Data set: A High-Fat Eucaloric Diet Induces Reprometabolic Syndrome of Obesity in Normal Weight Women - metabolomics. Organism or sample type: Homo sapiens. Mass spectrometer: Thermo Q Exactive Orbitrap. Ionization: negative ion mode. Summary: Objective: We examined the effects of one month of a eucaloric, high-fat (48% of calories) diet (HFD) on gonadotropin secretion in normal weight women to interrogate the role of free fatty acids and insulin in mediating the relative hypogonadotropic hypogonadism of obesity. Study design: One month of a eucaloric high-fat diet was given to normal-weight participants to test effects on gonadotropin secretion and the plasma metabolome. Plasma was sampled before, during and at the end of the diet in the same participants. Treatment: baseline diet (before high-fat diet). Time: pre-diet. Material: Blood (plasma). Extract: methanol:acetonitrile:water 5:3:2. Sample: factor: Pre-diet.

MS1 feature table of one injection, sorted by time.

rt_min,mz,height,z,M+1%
2.02,524.148,5.5e4,-,-
2.02,268.192,4.9e4,-,-
2.02,890.592,4.0e4,-,-
2.02,198.931,3.7e4,-,-
2.02,497.129,5.8e4,-,-
2.02,98.043,4.2e4,-,-
2.02,97.028,3.7e4,-,-
2.03,343.213,1.3e5,-,-
2.03,211.127,1.2e5,-,-
2.03,262.976,7.1e4,-,-
2.03,93.399,6.9e4,-,-
2.03,431.247,5.7e4,-,-
2.03,319.195,5.5e4,-,-
2.03,908.564,5.3e4,-,-
2.03,599.321,5.1e4,-,-
2.03,694.395,4.2e4,-,-
2.03,92.032,4.1e4,-,-
2.04,269.176,8.3e4,-,-
2.04,215.010,8.3e4,-,-
2.04,521.119,7.4e4,-,-
2.04,313.121,6.3e4,-,-
2.04,257.133,5.1e4,-,-
2.04,168.989,4.5e4,-,-
2.05,297.047,2.3e5,-,-
2.05,315.058,5.6e4,-,-
2.05,433.237,3.8e4,-,-
2.05,503.109,2.9e5,-,-
2.05,153.091,2.5e5,-,-
2.05,215.165,2.5e5,-,-
2.05,209.118,2.2e5,-,-
2.05,215.051,1.7e5,-,-
2.05,291.160,7.4e4,-,-
2.05,125.096,6.7e4,-,-
2.05,417.232,6.6e4,-,-
2.05,371.226,5.7e4,-,-
2.06,851.564,7.9e4,-,-
2.06,295.228,4.7e4,-,-
2.06,790.538,3.9e4,-,-
2.07,445.138,2.3e5,-,-
2.07,451.307,1.8e5,1,25
2.07,437.291,1.5e5,1,26
2.07,583.382,1.4e5,-,-
2.07,504.110,1.0e5,-,-
2.07,341.252,4.3e4,-,-
2.08,626.347,9.5e4,-,-
2.08,297.280,8.7e4,-,-
2.08,538.316,8.6e4,-,-
2.08,507.158,6.2e4,-,-
2.08,93.511,3.6e4,-,-
2.08,580.363,3.7e5,-,-
2.08,828.569,2.2e5,1,26
2.08,224.027,2.1e5,-,-
2.08,285.066,2.1e5,-,-
2.08,225.025,1.9e5,-,-
2.08,864.577,1.8e5,-,-
2.08,431.177,1.8e5,-,-
2.08,311.118,1.6e5,-,-
2.08,421.263,1.0e5,-,-
2.08,552.331,1.0e5,-,-
2.08,612.332,9.7e4,-,-
2.08,91.021,8.7e4,-,-
2.08,445.192,8.1e4,-,-
2.08,116.932,8.0e4,-,-
2.08,299.187,7.8e4,-,-
2.08,422.258,7.1e4,-,-
2.08,830.595,4.9e4,-,-
2.08,895.552,4.1e4,-,-
2.08,802.561,3.7e4,-,-
2.09,566.347,3.0e5,1,30
2.09,286.203,1.8e5,-,-
2.09,155.107,1.0e5,-,-
2.09,226.181,6.6e4,-,-
2.09,448.167,6.2e4,-,-
2.09,272.187,5.9e4,-,-
2.09,281.176,4.4e4,-,-
2.09,389.238,4.4e4,-,-
2.09,108.044,3.8e4,-,-
2.09,271.192,1.2e5,-,-
2.09,420.153,8.8e4,-,-
2.09,524.279,8.7e4,-,-
2.09,359.245,4.1e4,-,-
2.10,164.950,6.4e4,-,-
2.10,373.260,4.0e4,-,-
2.10,277.145,1.4e5,-,-
2.11,167.107,2.3e5,-,-
2.11,581.367,1.1e5,-,-
2.11,239.165,9.4e4,-,-
2.11,248.961,7.5e4,-,-
2.11,405.250,6.4e4,-,-
2.11,379.198,5.7e4,-,-
2.11,225.186,5.0e4,-,-
2.12,371.139,3.2e5,-,-
2.12,282.208,2.7e5,1,21
2.12,385.171,1.5e5,-,-
2.12,421.149,1.3e5,-,-
2.12,469.193,1.1e5,-,-
2.12,102.955,8.0e4,-,-
2.12,295.192,6.0e4,-,-
2.12,436.283,5.2e4,-,-
2.12,391.271,4.1e4,-,-
2.12,197.191,3.7e4,-,-
2.13,105.044,3.0e5,-,-
2.13,108.055,1.9e5,-,-
2.13,96.055,1.7e5,-,-
2.13,80.024,1.1e5,-,-
2.13,90.008,8.9e4,-,-
2.13,333.210,6.7e4,-,-
2.13,816.577,4.5e4,-,-
2.13,403.253,3.1e5,-,-
2.13,359.263,2.0e5,1,22
2.13,191.107,1.7e5,-,-
2.13,406.271,1.6e5,-,-
2.13,357.247,1.3e5,-,-
2.13,435.279,9.0e4,-,-
2.13,497.168,7.8e4,-,-
2.13,353.184,7.1e4,-,-
2.13,372.140,7.0e4,-,-
2.13,367.199,6.9e4,-,-
2.13,219.102,6.3e4,-,-
2.13,319.177,5.5e4,-,-
2.13,120.019,5.5e4,-,-
2.13,233.155,5.3e4,-,-
2.13,467.208,5.2e4,-,-
2.13,347.226,5.0e4,-,-
2.13,793.582,4.3e4,-,-
2.14,417.268,3.0e5,1,26
2.14,853.580,2.1e5,1,31
2.14,309.208,1.7e5,-,-
2.14,205.123,1.3e5,-,-
2.14,425.131,1.0e5,-,-
2.14,339.236,8.0e4,-,-
2.14,843.590,7.2e4,-,-
2.14,361.242,4.6e4,-,-
2.14,160.070,4.6e4,-,-
2.14,229.181,2.8e5,-,-
2.14,433.152,1.6e5,1,30
2.14,448.175,1.3e5,-,-
2.14,371.067,7.9e4,-,-
2.14,213.186,7.4e4,-,-
2.14,93.399,7.4e4,-,-
2.14,193.073,6.1e4,-,-
2.14,311.014,5.4e4,-,-
2.14,483.283,4.4e4,-,-
2.15,468.192,3.7e5,-,-
2.15,419.152,3.5e5,-,-
2.15,211.134,3.3e5,-,-
2.15,474.222,1.7e5,-,-
2.15,404.256,7.9e4,-,-
2.15,297.207,7.4e4,-,-
2.15,116.932,6.9e4,-,-
2.15,437.292,6.3e4,-,-
2.15,329.234,5.7e4,-,-
2.15,451.307,5.7e4,-,-
2.15,381.196,5.7e4,-,-
2.15,256.846,4.5e4,-,-
2.15,409.262,4.4e4,-,-
2.15,459.203,3.8e5,1,30
2.15,213.149,2.3e5,-,-
2.15,228.089,8.9e4,-,-
2.15,224.094,8.0e4,-,-
2.15,117.020,7.4e4,-,-
2.15,187.098,7.2e4,-,-
2.16,867.596,2.7e5,-,-
2.16,463.329,1.0e5,-,-
2.16,487.419,1.0e5,-,-
2.17,225.110,1.0e5,-,-
2.18,285.207,2.3e5,-,-
2.18,865.580,1.1e5,-,-
2.18,868.603,9.7e4,-,-
2.18,371.244,9.6e4,-,-
2.18,791.543,4.6e4,-,-
2.18,852.577,3.5e5,-,-
2.18,431.177,1.9e5,-,-
2.18,447.171,1.8e5,-,-
2.18,428.874,1.0e5,-,-
2.18,430.871,6.3e4,-,-
2.18,744.550,5.3e4,-,-
2.18,818.592,5.2e4,-,-
2.18,391.271,4.4e4,-,-
2.18,93.511,4.1e4,-,-
2.19,241.181,2.3e5,-,-
2.19,91.021,2.1e5,-,-
2.19,225.149,1.1e5,-,-
2.19,467.252,9.1e4,-,-
2.19,717.528,8.7e4,-,-
2.19,445.193,8.6e4,-,-
2.19,724.529,6.6e4,-,-
2.19,327.218,6.0e4,-,-
2.19,375.258,5.2e4,-,-
2.19,269.249,4.4e4,-,-
2.19,162.030,4.3e4,-,-
2.19,844.606,4.2e4,-,-
2.19,427.182,1.2e5,-,-
2.19,481.266,1.2e5,-,-
2.19,411.385,1.0e5,-,-
2.19,448.168,8.0e4,-,-
2.19,501.111,7.9e4,-,-
2.19,345.284,5.5e4,-,-
2.19,785.671,4.1e4,-,-
2.20,297.047,2.1e5,-,-
2.20,253.181,1.6e5,-,-
2.20,407.283,8.8e4,-,-
2.20,653.360,6.5e4,-,-
2.20,105.018,5.7e4,-,-
2.20,146.965,4.5e4,-,-
2.20,359.085,1.8e5,-,-
2.20,445.369,7.8e4,-,-
2.20,795.575,5.3e4,-,-
2.21,421.300,9.4e4,-,-
2.21,323.223,6.0e4,-,-
2.21,341.252,3.7e4,-,-
2.22,307.194,2.0e5,-,-
2.22,255.197,1.8e5,-,-
2.22,354.203,9.3e4,-,-
2.22,116.932,8.0e4,-,-
2.22,158.975,6.7e4,-,-
2.22,160.935,5.2e4,-,-
2.22,373.260,3.9e4,-,-
2.22,201.906,4.5e4,-,-
2.23,257.176,3.2e5,-,-
2.23,367.214,3.4e5,-,-
2.23,405.305,3.1e5,-,-
2.23,404.292,1.6e5,-,-
2.23,390.277,1.1e5,-,-
2.23,315.254,1.0e5,-,-
2.23,343.268,8.6e4,-,-
2.23,299.223,8.6e4,-,-
2.23,451.307,7.5e4,-,-
2.23,752.554,7.2e4,-,-
2.24,453.323,1.7e5,-,-
2.24,239.126,1.1e5,-,-
2.24,223.028,8.6e4,-,-
2.24,94.003,7.1e4,-,-
2.25,501.435,1.3e5,-,-
2.25,477.344,9.4e4,-,-
2.25,579.412,8.6e4,-,-
2.25,293.213,7.5e4,-,-
2.25,253.142,6.2e4,-,-
2.25,137.054,5.7e4,-,-
2.25,449.295,2.1e5,-,-
2.25,151.070,7.2e4,-,-
2.25,116.924,6.7e4,-,-
2.25,126.030,5.2e4,-,-
2.26,227.201,2.0e5,-,-
2.26,237.150,1.8e5,-,-
2.26,129.045,8.5e4,-,-
2.26,217.073,6.1e4,-,-
2.26,269.116,6.1e4,-,-
2.26,94.028,5.9e4,-,-
2.26,231.100,5.9e4,-,-
2.26,199.081,5.7e4,-,-
2.26,267.197,5.5e4,-,-
2.26,84.020,4.9e4,-,-
2.27,295.228,2.0e5,-,-
2.27,268.132,9.3e4,-,-
2.27,189.089,6.6e4,-,-
2.27,647.207,6.6e4,-,-
2.27,611.406,1.4e5,1,52
2.27,100.998,9.1e4,-,-
2.27,406.308,7.2e4,-,-
2.28,243.197,2.4e5,-,-
2.28,513.238,1.2e5,-,-
2.28,363.255,9.6e4,-,-
2.28,790.538,8.4e4,-,-
2.28,779.574,6.3e4,-,-
2.28,271.228,3.5e5,1,17
2.29,531.249,1.0e5,-,-
2.30,233.155,3.4e5,-,-
2.30,197.154,3.0e5,-,-
2.30,431.318,1.4e5,-,-
2.30,343.268,8.4e4,-,-
2.30,522.390,3.9e4,-,-
2.30,341.174,2.0e5,-,-
2.31,313.239,3.1e5,1,22
2.31,528.256,6.2e4,-,-
2.32,166.040,2.7e5,-,-
2.32,365.265,1.9e5,1,28
2.32,167.037,1.8e5,-,-
2.32,387.098,1.5e5,-,-
2.32,149.009,1.4e5,-,-
2.32,545.265,1.3e5,-,-
2.32,433.103,1.3e5,-,-
2.32,439.256,6.8e4,-,-
2.32,106.036,1.6e5,-,-
2.32,134.046,7.0e4,-,-
2.32,122.054,6.6e4,-,-
2.32,479.338,6.4e4,-,-
2.32,139.061,4.8e4,-,-
2.33,343.171,7.5e4,-,-
2.34,112.998,5.0e4,-,-
2.34,223.170,2.7e5,-,-
2.35,470.286,2.1e5,-,-
2.35,535.274,1.7e5,-,-
2.35,409.262,1.5e5,-,-
2.35,163.098,1.4e5,-,-
2.35,545.210,1.2e5,-,-
2.35,279.112,1.1e5,-,-
2.35,617.483,1.1e5,-,-
2.35,363.255,1.0e5,-,-
2.35,283.228,1.0e5,-,-
2.35,270.111,9.5e4,-,-
2.35,281.127,9.4e4,-,-
2.35,149.054,9.1e4,-,-
2.35,214.092,9.1e4,-,-
2.35,368.219,9.0e4,-,-
2.35,307.143,8.9e4,-,-
2.35,752.554,8.7e4,-,-
2.35,222.125,8.6e4,-,-
2.35,145.059,8.4e4,-,-
2.35,467.321,8.2e4,-,-
2.35,339.254,7.9e4,-,-
2.35,296.127,7.9e4,-,-
2.35,785.671,7.7e4,-,-
2.35,340.204,7.3e4,-,-
2.35,509.362,7.1e4,-,-
2.35,147.055,7.1e4,-,-
2.35,392.320,6.5e4,-,-
2.35,522.261,6.1e4,-,-
2.35,546.267,6.1e4,-,-
2.35,507.370,5.9e4,-,-
2.35,472.260,5.8e4,-,-
2.35,201.906,5.6e4,-,-
2.35,549.290,1.0e5,-,-
2.35,87.019,4.4e4,-,-
2.36,246.100,6.4e4,-,-
2.37,366.274,1.3e5,-,-
2.37,305.127,8.6e4,-,-
2.37,213.078,7.3e4,-,-
2.37,238.110,7.2e4,-,-
2.37,779.574,7.1e4,-,-
2.37,437.328,6.7e4,-,-
2.37,245.116,6.0e4,-,-
2.37,212.057,5.7e4,-,-
2.38,489.359,1.7e5,-,-
2.38,780.521,1.6e5,-,-
2.38,521.259,1.6e5,-,-
2.38,509.261,1.5e5,-,-
2.38,446.242,1.0e5,-,-
2.38,129.975,9.8e4,-,-
2.38,244.084,9.2e4,-,-
2.38,116.931,8.7e4,-,-
2.38,587.239,8.7e4,-,-
2.38,178.073,8.6e4,-,-
2.38,226.073,7.9e4,-,-
2.38,172.051,7.4e4,-,-
2.38,418.344,7.3e4,-,-
2.38,319.143,7.3e4,-,-
2.38,406.308,7.2e4,-,-
2.38,213.097,6.7e4,-,-
2.38,144.043,6.5e4,-,-
2.38,124.058,6.2e4,-,-
2.38,129.029,5.9e4,-,-
2.38,211.170,2.5e5,-,-
2.38,468.235,1.0e5,-,-
2.39,617.063,1.2e5,-,-
2.39,507.370,6.0e4,-,-
2.40,249.186,1.5e5,-,-
2.40,481.354,1.4e5,-,-
2.40,702.598,8.0e4,-,-
2.40,528.256,6.6e4,-,-
2.40,505.354,6.3e4,-,-
2.40,566.347,5.0e4,-,-
2.41,319.265,9.4e4,-,-
2.42,299.259,2.3e5,-,-
2.42,257.212,1.7e5,-,-
2.42,529.467,1.6e5,-,-
2.42,463.344,1.6e5,-,-
2.42,275.202,1.3e5,-,-
2.42,607.444,1.1e5,-,-
2.42,375.269,1.0e5,-,-
2.42,392.284,9.3e4,-,-
2.42,495.318,7.8e4,-,-
2.42,781.519,6.6e4,-,-
2.42,613.330,5.4e4,-,-
2.42,158.975,5.2e4,-,-
2.42,453.239,5.2e4,-,-
2.43,527.254,1.8e5,-,-
2.43,389.258,1.2e5,-,-
2.43,387.294,9.6e4,-,-
2.43,347.263,6.9e4,-,-
2.43,311.296,5.7e4,-,-
2.44,84.020,6.6e4,-,-
2.44,461.328,7.0e4,-,-
2.45,779.518,2.0e5,-,-
2.45,299.202,2.0e5,-,-
2.45,124.014,1.3e5,-,-
2.45,135.038,7.9e4,-,-
2.45,149.035,6.4e4,-,-
2.45,129.029,5.8e4,-,-
2.45,164.057,8.4e4,-,-
2.45,235.074,7.4e4,-,-
2.46,112.998,5.8e4,-,-
2.46,165.040,2.5e5,-,-
2.46,223.028,1.4e5,-,-
2.46,258.100,7.4e4,-,-
2.47,119.060,3.8e5,-,-
2.47,164.082,2.9e5,-,-
2.47,175.098,1.9e5,-,-
2.47,131.060,1.6e5,-,-
2.47,137.071,1.2e5,-,-
